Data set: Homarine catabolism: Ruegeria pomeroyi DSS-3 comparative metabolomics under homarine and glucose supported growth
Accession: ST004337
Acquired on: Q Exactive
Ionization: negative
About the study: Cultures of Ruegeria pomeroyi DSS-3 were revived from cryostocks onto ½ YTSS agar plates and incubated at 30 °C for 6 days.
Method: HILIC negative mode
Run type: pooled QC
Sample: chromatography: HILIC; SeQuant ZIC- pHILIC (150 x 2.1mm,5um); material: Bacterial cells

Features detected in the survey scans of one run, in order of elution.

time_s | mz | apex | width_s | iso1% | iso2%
998 | 139.050 | 8.4e4 | 7 | - | -
998 | 228.089 | 4.7e4 | 38 | - | -
998 | 141.066 | 3.7e4 | 24 | - | -
1001 | 95.979 | 3.1e5 | 7 | - | -
1001 | 160.062 | 5.9e4 | 18 | - | -
1003 | 122.035 | 3.4e5 | 20 | - | -
1003 | 201.078 | 7.0e4 | 26 | - | -
1003 | 174.066 | 5.7e4 | 12 | - | -
1003 | 112.039 | 5.2e4 | 10 | - | -
1003 | 132.019 | 4.8e4 | 27 | - | -
1003 | 107.037 | 4.4e4 | 7 | - | -
1003 | 226.073 | 4.2e4 | 8 | - | -
1003 | 137.054 | 3.8e4 | 16 | - | -
1004 | 121.051 | 3.0e5 | 46 | - | -
1004 | 118.040 | 2.5e5 | 22 | - | -
1004 | 149.046 | 1.4e5 | 22 | - | -
1004 | 144.056 | 1.2e5 | 13 | - | -
1004 | 90.009 | 1.2e5 | 12 | - | -
1004 | 146.071 | 1.1e5 | 34 | - | -
1004 | 161.046 | 9.5e4 | 25 | - | -
1004 | 216.089 | 7.9e4 | 7 | - | -
1004 | 184.062 | 5.7e4 | 14 | - | -
1004 | 183.067 | 5.3e4 | 42 | - | -
1004 | 205.073 | 5.2e4 | 50 | - | -
1004 | 200.094 | 5.1e4 | 52 | - | -
1004 | 110.024 | 4.9e4 | 14 | - | -
1004 | 147.030 | 4.9e4 | 14 | - | -
1004 | 191.057 | 4.7e4 | 29 | - | -
1004 | 142.040 | 4.5e4 | 18 | - | -
1004 | 158.046 | 4.1e4 | 25 | - | -
1004 | 115.029 | 4.0e4 | 10 | - | -
1005 | 104.024 | 5.3e4 | 12 | - | -
1005 | 162.078 | 4.8e4 | 50 | - | -
1005 | 174.078 | 4.5e4 | 28 | - | -
1005 | 84.027 | 4.5e4 | 26 | - | -
1005 | 179.057 | 4.3e4 | 46 | - | -
1007 | 117.091 | 4.5e4 | 53 | - | -
1008 | 101.034 | 4.1e4 | 35 | - | -
1010 | 92.024 | 3.9e5 | 16 | - | -
1010 | 120.056 | 3.5e5 | 39 | - | -
1010 | 95.979 | 3.4e5 | 21 | - | -
1010 | 66.009 | 2.4e5 | 5 | - | -
1010 | 86.024 | 2.4e5 | 144 | - | -
1010 | 110.035 | 2.4e5 | 45 | - | -
1010 | 159.067 | 2.3e5 | 35 | - | -
1010 | 123.055 | 2.2e5 | 51 | - | -
1010 | 108.019 | 2.0e5 | 5 | - | -
1010 | 152.046 | 1.2e5 | 5 | - | -
1010 | 140.045 | 9.1e4 | 20 | - | -
1010 | 134.071 | 8.7e4 | 6 | - | -
1010 | 76.987 | 7.3e4 | 3 | - | -
1010 | 135.030 | 6.5e4 | 21 | - | -
1010 | 112.039 | 5.6e4 | 12 | - | -
1010 | 135.067 | 5.2e4 | 16 | - | -
1010 | 119.060 | 5.2e4 | 50 | - | -
1010 | 126.030 | 4.7e4 | 37 | - | -
1010 | 158.071 | 4.3e4 | 21 | - | -
1010 | 294.904 | 3.8e4 | 18 | - | -
1011 | 96.976 | 2.3e5 | 12 | - | -
1012 | 61.017 | 2.2e5 | 4 | - | -
1012 | 85.039 | 4.7e4 | 18 | - | -
1014 | 262.907 | 6.0e4 | 75 | - | -
1014 | 652.212 | 4.4e4 | 12 | - | -
1014 | 61.026 | 3.9e4 | 43 | - | -
1016 | 129.055 | 3.7e4 | 13 | - | -
1017 | 216.135 | 5.0e4 | 23 | - | -
1017 | 76.987 | 4.9e4 | 15 | - | -
1017 | 176.046 | 4.3e4 | 4 | - | -
1017 | 204.089 | 4.1e4 | 15 | - | -
1018 | 61.018 | 1.5e5 | 14 | - | -
1018 | 225.089 | 4.2e4 | 17 | - | -
1019 | 151.050 | 4.7e4 | 21 | - | -
1019 | 115.014 | 4.3e4 | 15 | - | -
1019 | 294.904 | 4.2e4 | 15 | - | -
1021 | 166.957 | 9.5e4 | 115 | - | -
1021 | 199.170 | 6.3e4 | 60 | - | -
1021 | 146.054 | 4.3e4 | 15 | - | -
1023 | 92.032 | 3.9e4 | 22 | - | -
1024 | 284.268 | 5.7e4 | 34 | - | -
1024 | 89.013 | 5.7e4 | 8 | - | -
1026 | 66.009 | 2.8e5 | 4 | - | -
1026 | 160.062 | 7.7e4 | 16 | - | -
1026 | 98.035 | 7.3e4 | 16 | - | -
1026 | 94.003 | 6.8e4 | 14 | - | -
1026 | 84.027 | 4.3e4 | 13 | - | -
1029 | 142.040 | 4.0e4 | 8 | - | -
1030 | 95.979 | 3.3e5 | 52 | - | -
1031 | 96.976 | 2.4e5 | 154 | - | -
1031 | 112.014 | 4.2e4 | 28 | - | -
1031 | 82.048 | 4.2e4 | 16 | - | -
1031 | 82.960 | 4.0e4 | 12 | - | -
1033 | 234.932 | 4.8e4 | 4 | - | -
1034 | 61.003 | 7.6e4 | 19 | - | -
1034 | 98.966 | 4.2e4 | 40 | - | -
1035 | 165.019 | 4.9e4 | 5 | - | -
1036 | 214.081 | 1.1e5 | 34 | - | -
1036 | 300.904 | 3.7e4 | 16 | - | -
1038 | 222.915 | 1.0e5 | 145 | - | -
1038 | 92.032 | 4.3e4 | 11 | - | -
1039 | 156.056 | 4.9e4 | 12 | - | -
1040 | 74.992 | 5.0e4 | 126 | - | -
1041 | 61.017 | 1.6e5 | 10 | - | -
1042 | 66.008 | 1.9e5 | 4 | - | -
1042 | 187.062 | 9.8e4 | 5 | - | -
1042 | 154.061 | 6.2e4 | 10 | - | -
1042 | 210.078 | 5.4e4 | 9 | - | -
1042 | 72.992 | 3.9e4 | 32 | - | -
1042 | 235.953 | 3.9e4 | 10 | - | -
1043 | 120.019 | 8.0e4 | 13 | - | -
1043 | 188.057 | 5.0e4 | 6 | - | -
1043 | 174.078 | 4.8e4 | 13 | - | -
1043 | 126.030 | 4.8e4 | 46 | - | -
1043 | 73.016 | 3.7e4 | 10 | - | -
1043 | 61.037 | 4.1e4 | 10 | - | -
1045 | 234.932 | 4.0e4 | 15 | - | -
1045 | 82.048 | 4.0e4 | 5 | - | -
1047 | 61.017 | 1.8e5 | 8 | - | -
1047 | 228.089 | 5.3e4 | 34 | - | -
1049 | 74.992 | 5.0e4 | 36 | - | -
1050 | 116.958 | 4.9e4 | 157 | - | -
1052 | 183.067 | 3.9e4 | 23 | - | -
1053 | 161.082 | 6.3e4 | 23 | - | -
1053 | 85.039 | 4.9e4 | 8 | - | -
1054 | 66.008 | 1.8e5 | 8 | - | -
1054 | 92.032 | 3.9e4 | 7 | - | -
1055 | 185.082 | 5.5e4 | 84 | - | -
1055 | 146.054 | 4.4e4 | 7 | - | -
1055 | 115.050 | 3.7e4 | 10 | - | -
1056 | 61.002 | 8.0e4 | 6 | - | -
1056 | 225.089 | 3.9e4 | 16 | - | -
1057 | 61.019 | 7.0e4 | 30 | - | -
1057 | 137.046 | 4.0e4 | 10 | - | -
1057 | 156.056 | 3.9e4 | 12 | - | -
1059 | 155.058 | 4.9e4 | 84 | - | -
1059 | 105.935 | 3.9e4 | 15 | - | -
1062 | 68.994 | 4.6e4 | 24 | - | -
1063 | 179.057 | 4.0e4 | 29 | - | -
1064 | 203.093 | 4.7e4 | 22 | - | -
1065 | 61.014 | 7.1e4 | 43 | - | -
1065 | 101.034 | 5.4e4 | 24 | - | -
1065 | 92.032 | 3.8e4 | 8 | - | -
1067 | 61.016 | 2.1e5 | 6 | - | -
1067 | 93.008 | 1.3e5 | 13 | - | -
1067 | 116.024 | 8.8e4 | 11 | - | -
1067 | 190.073 | 8.0e4 | 13 | - | -
1067 | 228.089 | 6.9e4 | 8 | - | -
1067 | 188.057 | 6.4e4 | 5 | - | -
1067 | 89.013 | 6.3e4 | 11 | - | -
1067 | 178.061 | 6.0e4 | 11 | - | -
1067 | 174.078 | 4.4e4 | 7 | - | -
1067 | 142.040 | 3.9e4 | 8 | - | -
1068 | 120.056 | 3.5e5 | 15 | - | -
1068 | 131.035 | 3.3e5 | 9 | - | -
1068 | 122.035 | 3.0e5 | 15 | - | -
1068 | 118.040 | 2.9e5 | 9 | - | -
1068 | 105.045 | 2.9e5 | 28 | - | -
1068 | 130.040 | 2.2e5 | 14 | - | -
1068 | 133.051 | 2.1e5 | 15 | - | -
1068 | 107.024 | 2.0e5 | 32 | - | -
1068 | 90.009 | 1.6e5 | 9 | - | -
1068 | 108.019 | 1.5e5 | 13 | - | -
1068 | 187.062 | 1.4e5 | 5 | - | -
1068 | 146.071 | 1.2e5 | 9 | - | -
1068 | 160.051 | 1.0e5 | 11 | - | -
1068 | 202.073 | 1.0e5 | 9 | - | -
1068 | 172.062 | 1.0e5 | 10 | - | -
1068 | 146.035 | 9.6e4 | 11 | - | -
1068 | 201.078 | 8.0e4 | 8 | - | -
1068 | 173.082 | 7.8e4 | 24 | - | -
1068 | 140.046 | 7.7e4 | 13 | - | -
1068 | 161.046 | 7.5e4 | 13 | - | -
1068 | 156.056 | 6.2e4 | 6 | - | -
1068 | 100.003 | 6.1e4 | 24 | - | -
1068 | 191.093 | 6.0e4 | 9 | - | -
1068 | 191.057 | 5.9e4 | 18 | - | -
1068 | 210.078 | 5.9e4 | 15 | - | -
1068 | 184.062 | 5.4e4 | 10 | - | -
1068 | 162.078 | 5.4e4 | 25 | - | -
1068 | 151.050 | 5.3e4 | 14 | - | -
1068 | 135.030 | 5.3e4 | 20 | - | -
1068 | 160.062 | 5.3e4 | 11 | - | -
1068 | 161.082 | 5.3e4 | 11 | - | -
1068 | 158.046 | 5.0e4 | 19 | - | -
1068 | 137.046 | 5.0e4 | 9 | - | -
1068 | 193.072 | 4.6e4 | 24 | - | -
1068 | 158.035 | 4.4e4 | 6 | - | -
1068 | 176.046 | 4.3e4 | 11 | - | -
1068 | 117.045 | 4.2e4 | 7 | - | -
1068 | 147.030 | 4.0e4 | 8 | - | -
1068 | 180.077 | 3.9e4 | 12 | - | -
1069 | 72.008 | 5.0e4 | 28 | - | -
1069 | 165.019 | 4.2e4 | 55 | - | -
1070 | 108.038 | 5.7e4 | 47 | - | -
1070 | 164.082 | 4.9e4 | 20 | - | -
1070 | 183.067 | 4.9e4 | 8 | - | -
1070 | 235.121 | 4.3e4 | 31 | - | -
1071 | 98.035 | 7.2e4 | 12 | - | -
1071 | 104.024 | 5.9e4 | 7 | - | -
1071 | 115.002 | 4.4e4 | 23 | - | -
1071 | 165.041 | 4.2e4 | 23 | - | -
1071 | 204.089 | 4.0e4 | 26 | - | -
1071 | 151.061 | 3.7e4 | 9 | - | -
1073 | 77.968 | 5.2e4 | 68 | - | -
1073 | 73.016 | 3.8e4 | 31 | - | -
1074 | 73.028 | 1.5e5 | 160 | - | -
1077 | 61.017 | 1.1e5 | 9 | - | -
1077 | 61.026 | 4.9e4 | 41 | - | -
1078 | 225.089 | 5.3e4 | 8 | - | -
1080 | 94.003 | 5.2e4 | 12 | - | -
1080 | 76.987 | 4.9e4 | 13 | - | -
1080 | 160.062 | 4.5e4 | 12 | - | -
1080 | 129.055 | 4.3e4 | 58 | - | -
1080 | 235.953 | 4.0e4 | 16 | - | -
1080 | 257.925 | 3.8e4 | 8 | - | -
1083 | 358.881 | 5.2e4 | 70 | - | -
1084 | 61.017 | 1.3e5 | 12 | - | -
1084 | 61.003 | 9.3e4 | 7 | - | -
1085 | 84.027 | 4.0e4 | 9 | - | -
1092 | 61.008 | 4.5e4 | 25 | - | -
1092 | 158.934 | 4.0e4 | 13 | - | -
1093 | 68.994 | 3.9e4 | 21 | - | -
1093 | 156.056 | 3.8e4 | 20 | - | -
1095 | 82.960 | 4.5e4 | 29 | - | -
1096 | 185.082 | 3.9e4 | 9 | - | -
1097 | 101.060 | 1.3e5 | 170 | - | -
1097 | 174.078 | 4.9e4 | 28 | - | -
1098 | 154.061 | 4.1e4 | 10 | - | -
1099 | 110.035 | 1.7e5 | 24 | - | -
1099 | 188.057 | 4.6e4 | 15 | - | -
1100 | 137.046 | 4.4e4 | 24 | - | -
1101 | 284.268 | 5.1e4 | 41 | - | -
1101 | 116.958 | 4.6e4 | 32 | - | -
1101 | 226.907 | 4.4e4 | 47 | - | -
1102 | 104.024 | 5.7e4 | 19 | - | -
1102 | 110.024 | 5.5e4 | 39 | - | -
1102 | 205.073 | 4.9e4 | 38 | - | -
1103 | 135.019 | 5.6e4 | 11 | - | -
1103 | 146.054 | 4.4e4 | 25 | - | -
1103 | 193.072 | 4.4e4 | 43 | - | -
1103 | 203.093 | 4.2e4 | 45 | - | -
1104 | 136.051 | 3.3e5 | 45 | 8 | -
1104 | 122.035 | 2.7e5 | 16 | - | -
1104 | 119.024 | 9.4e4 | 20 | - | -
1104 | 173.082 | 7.6e4 | 27 | - | -
1104 | 200.094 | 5.4e4 | 47 | - | -
1104 | 178.061 | 5.2e4 | 14 | - | -
1104 | 160.062 | 4.9e4 | 16 | - | -
1104 | 255.100 | 4.8e4 | 7 | - | -
1104 | 176.046 | 4.4e4 | 16 | - | -
1104 | 151.050 | 3.9e4 | 34 | - | -
1105 | 61.017 | 2.1e5 | 5 | - | -
1105 | 184.062 | 6.1e4 | 10 | - | -
1105 | 164.082 | 5.4e4 | 24 | - | -
1105 | 228.089 | 5.1e4 | 36 | - | -
1105 | 85.039 | 4.0e4 | 18 | - | -
1105 | 213.088 | 3.8e4 | 11 | - | -
1107 | 225.089 | 4.4e4 | 21 | - | -
1107 | 115.014 | 4.0e4 | 34 | - | -
1108 | 151.062 | 4.8e4 | 47 | - | -
1108 | 142.040 | 4.3e4 | 13 | - | -
1109 | 61.016 | 2.6e5 | 11 | - | -
1109 | 74.992 | 6.1e4 | 30 | - | -
1109 | 159.030 | 3.9e4 | 30 | - | -
1110 | 61.018 | 1.1e5 | 11 | - | -
1110 | 135.067 | 4.9e4 | 25 | - | -
1110 | 92.032 | 4.1e4 | 58 | - | -
1110 | 147.030 | 4.1e4 | 7 | - | -
1111 | 122.035 | 2.9e5 | 11 | - | -
1111 | 66.008 | 1.9e5 | 8 | - | -
1111 | 111.019 | 1.2e5 | 26 | - | -
1111 | 61.009 | 7.0e4 | 29 | - | -
1111 | 89.013 | 5.9e4 | 49 | - | -
1111 | 61.026 | 4.8e4 | 10 | - | -
1111 | 154.061 | 4.4e4 | 32 | - | -
1112 | 191.093 | 4.8e4 | 55 | - | -
1112 | 165.040 | 3.7e4 | 12 | - | -
1113 | 155.058 | 4.1e4 | 22 | - | -
1114 | 72.992 | 5.1e4 | 66 | - | -
1114 | 165.019 | 5.0e4 | 23 | - | -
1114 | 179.057 | 4.6e4 | 31 | - | -
1115 | 158.071 | 4.1e4 | 13 | - | -
1117 | 185.082 | 4.9e4 | 7 | - | -
1117 | 228.931 | 3.7e4 | 7 | - | -
1118 | 156.056 | 5.4e4 | 16 | - | -
1118 | 123.901 | 3.8e4 | 21 | - | -
1119 | 183.067 | 5.1e4 | 37 | - | -
1126 | 61.016 | 2.8e5 | 4 | - | -
1126 | 61.026 | 5.4e4 | 10 | - | -
1126 | 76.003 | 4.9e4 | 14 | - | -
1126 | 188.939 | 4.1e4 | 9 | - | -
1127 | 121.040 | 1.8e5 | 19 | - | -
1127 | 161.082 | 6.4e4 | 63 | - | -
1127 | 200.057 | 5.7e4 | 22 | - | -
1127 | 210.078 | 4.9e4 | 81 | - | -
1127 | 225.089 | 4.8e4 | 14 | - | -
1127 | 179.057 | 4.0e4 | 10 | - | -
1127 | 176.046 | 3.9e4 | 10 | - | -
1129 | 298.914 | 9.8e4 | 158 | - | -
1129 | 119.060 | 5.3e4 | 52 | - | -
1129 | 185.082 | 4.9e4 | 11 | - | -
1129 | 193.072 | 4.5e4 | 12 | - | -
1129 | 162.078 | 4.4e4 | 20 | - | -
1130 | 117.091 | 4.1e4 | 13 | - | -
1130 | 115.006 | 3.7e4 | 32 | - | -
1131 | 61.017 | 2.4e5 | 8 | - | -
1132 | 61.036 | 1.1e5 | 12 | - | -
1132 | 61.018 | 9.7e4 | 6 | - | -
1132 | 68.024 | 7.9e4 | 6 | - | -
1132 | 283.637 | 4.8e4 | 88 | - | -
1133 | 65.997 | 2.9e5 | 4 | - | -
1133 | 66.008 | 2.7e5 | 4 | - | -
1133 | 107.043 | 2.5e5 | 22 | - | -
1133 | 125.035 | 2.0e5 | 16 | - | -
1133 | 189.077 | 1.7e5 | 22 | - | -
1133 | 116.024 | 1.2e5 | 16 | - | -
1133 | 69.008 | 1.2e5 | 17 | - | -
1133 | 94.003 | 9.4e4 | 7 | - | -
1133 | 93.019 | 9.0e4 | 6 | - | -
1133 | 72.008 | 6.1e4 | 80 | - | -
1133 | 104.024 | 5.4e4 | 32 | - | -
1133 | 141.029 | 5.2e4 | 10 | - | -
1133 | 243.100 | 4.8e4 | 10 | - | -
1133 | 132.019 | 4.4e4 | 33 | - | -
1133 | 204.089 | 4.3e4 | 13 | - | -
1133 | 147.030 | 4.2e4 | 19 | - | -
1133 | 165.040 | 4.0e4 | 12 | - | -
1133 | 141.066 | 4.0e4 | 11 | - | -
1133 | 101.060 | 1.5e5 | 219 | - | -
1133 | 138.019 | 9.0e4 | 99 | - | -
1133 | 74.992 | 5.1e4 | 31 | - | -
1133 | 283.629 | 4.3e4 | 8 | - | -
1134 | 157.011 | 6.0e4 | 23 | - | -
1134 | 128.009 | 5.0e4 | 7 | - | -
1135 | 151.050 | 5.1e4 | 26 | - | -
1136 | 61.016 | 2.3e5 | 6 | - | -
1136 | 214.080 | 1.4e5 | 33 | - | -
1137 | 61.115 | 1.8e5 | 16 | - | -
1137 | 112.998 | 1.2e5 | 18 | - | -
1138 | 61.001 | 3.3e5 | 26 | - | -
1138 | 61.009 | 1.4e5 | 9 | - | -
1138 | 210.059 | 1.4e5 | 25 | - | -
1138 | 123.839 | 4.1e4 | 20 | - | -
1140 | 143.107 | 1.7e5 | 97 | - | -
1140 | 61.017 | 1.3e5 | 6 | - | -
1140 | 76.987 | 6.9e4 | 21 | - | -
1140 | 174.067 | 5.9e4 | 46 | - | -
1140 | 129.055 | 5.6e4 | 34 | - | -
1140 | 158.046 | 5.1e4 | 23 | - | -
1141 | 100.003 | 5.8e4 | 15 | - | -
1141 | 191.093 | 5.5e4 | 48 | - | -
1142 | 226.909 | 5.1e4 | 38 | - | -
1142 | 98.966 | 4.5e4 | 13 | - | -
1142 | 158.016 | 4.2e4 | 5 | - | -
1143 | 141.000 | 9.0e4 | 27 | - | -
1144 | 61.017 | 2.5e5 | 11 | - | -
1144 | 164.082 | 7.0e4 | 10 | - | -
1144 | 76.003 | 4.8e4 | 11 | - | -
1145 | 61.026 | 6.3e4 | 32 | - | -
1145 | 156.996 | 5.1e4 | 19 | - | -
1146 | 258.921 | 1.3e5 | 140 | - | -
1146 | 336.899 | 8.8e4 | 29 | - | -
1147 | 237.124 | 4.9e4 | 30 | - | -
1147 | 61.027 | 4.9e4 | 33 | - | -
1147 | 228.070 | 4.3e4 | 63 | - | -
1148 | 61.009 | 9.9e4 | 14 | - | -
1148 | 99.055 | 4.2e4 | 7 | - | -
1149 | 76.987 | 6.9e4 | 7 | - | -
1149 | 135.030 | 5.7e4 | 43 | - | -
1149 | 126.030 | 5.6e4 | 42 | - | -
1149 | 146.054 | 5.2e4 | 67 | - | -
1149 | 93.019 | 4.3e4 | 14 | - | -
1149 | 137.054 | 3.8e4 | 11 | - | -
1150 | 138.066 | 1.6e5 | 30 | - | -
1151 | 74.992 | 6.9e4 | 44 | - | -
1151 | 84.027 | 4.8e4 | 48 | - | -
1151 | 73.016 | 4.7e4 | 9 | - | -
1151 | 160.062 | 4.6e4 | 32 | - | -
1152 | 68.994 | 5.2e4 | 59 | - | -
1152 | 226.910 | 4.3e4 | 29 | - | -
1153 | 61.009 | 1.0e5 | 16 | - | -
1153 | 141.029 | 4.4e4 | 15 | - | -
1154 | 198.954 | 1.6e5 | 141 | - | -
1154 | 98.966 | 3.9e4 | 7 | - | -
1155 | 71.013 | 4.4e4 | 10 | - | -
1156 | 228.089 | 5.3e4 | 28 | - | -
1157 | 149.035 | 3.9e4 | 17 | - | -
1158 | 183.067 | 5.3e4 | 14 | - | -
1158 | 203.093 | 5.0e4 | 37 | - | -
1159 | 202.073 | 1.0e5 | 9 | - | -
1159 | 72.992 | 4.8e4 | 17 | - | -
1159 | 226.913 | 4.0e4 | 10 | - | -
1161 | 121.051 | 3.2e5 | 57 | - | -
1161 | 61.002 | 1.3e5 | 12 | - | -
1161 | 187.062 | 1.1e5 | 42 | - | -
1161 | 164.082 | 7.5e4 | 18 | - | -
1161 | 191.057 | 6.9e4 | 21 | - | -
1161 | 157.011 | 5.5e4 | 29 | - | -
1161 | 188.057 | 4.9e4 | 19 | - | -
1161 | 162.078 | 4.6e4 | 14 | - | -
1161 | 141.066 | 4.1e4 | 19 | - | -
